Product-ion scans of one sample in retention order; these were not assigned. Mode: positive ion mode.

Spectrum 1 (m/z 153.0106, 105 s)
78.996/29
79.020/8
90.983/9
97.008/100
101.014/25
104.994/30
108.990/11
109.013/18
118.017/20
123.010/32
139.003/14
140.982/30
141.015/8
141.988/9

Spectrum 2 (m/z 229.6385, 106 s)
91.055/11
96.068/11
97.075/12
105.065/10
110.096/37
121.067/12
125.072/18
134.074/18
135.046/15
135.081/15
150.069/57
165.092/100
167.082/20
190.093/10

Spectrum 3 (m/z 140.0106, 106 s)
78.997/38
88.990/11
97.009/100
99.004/45
101.989/13
104.014/14
104.960/12
109.962/12
110.010/21
110.946/15
117.015/10
124.966/22
125.971/41
133.001/10

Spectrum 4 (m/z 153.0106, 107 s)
78.995/47
79.020/8
97.008/100
100.941/9
101.014/13
104.998/8
110.020/20
122.969/9
123.009/19
123.976/7
138.999/11
140.980/20
141.017/26
141.985/7

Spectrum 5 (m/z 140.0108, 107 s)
78.997/34
79.986/19
80.992/21
95.978/15
97.007/100
97.063/14
99.003/58
106.972/12
109.968/15
110.012/23
117.012/11
119.015/19
124.967/52
125.004/35

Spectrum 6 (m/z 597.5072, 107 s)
170.961/11
172.996/13
247.933/10
395.486/16
442.483/8
451.503/11
498.492/11
519.495/24
519.991/8
528.498/100
528.998/36
537.530/8
565.970/14
566.953/8

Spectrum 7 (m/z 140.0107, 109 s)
76.960/8
80.992/22
90.979/5
95.999/11
97.008/82
99.006/100
106.965/12
109.016/35
110.010/29
117.011/23
122.099/9
124.965/60
125.030/13
125.974/7

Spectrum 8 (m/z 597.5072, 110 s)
154.986/21
170.958/11
172.999/12
395.483/10
442.480/11
451.485/11
507.499/10
519.488/19
519.992/8
528.494/100
528.998/10
537.499/14
545.950/9
565.963/17

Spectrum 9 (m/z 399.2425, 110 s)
150.068/7
165.092/41
166.094/5
177.089/4
240.138/5
241.148/6
270.150/13
272.165/42
273.167/8
274.180/30
275.183/4
382.213/100
383.217/15
399.240/91

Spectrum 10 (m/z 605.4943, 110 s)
137.923/11
152.948/44
155.934/18
170.958/100
173.945/8
188.967/12
536.486/13
545.490/80
545.997/29
546.489/10
565.961/12
566.490/8
575.492/23
576.482/11

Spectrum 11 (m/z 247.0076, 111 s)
90.903/12
125.001/16
141.000/29
143.011/58
143.985/35
153.896/26
159.008/100
168.917/31
168.990/27
171.905/51
177.020/8
186.928/66
187.003/84
189.914/9

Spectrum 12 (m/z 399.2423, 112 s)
150.071/21
159.076/7
165.092/50
190.086/11
240.140/15
270.149/13
272.165/53
273.170/8
274.182/42
275.181/7
313.195/7
382.214/84
383.217/21
399.241/100

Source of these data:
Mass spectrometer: Maxis II HD Bruker q-TOF
Run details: run type: standard
Title: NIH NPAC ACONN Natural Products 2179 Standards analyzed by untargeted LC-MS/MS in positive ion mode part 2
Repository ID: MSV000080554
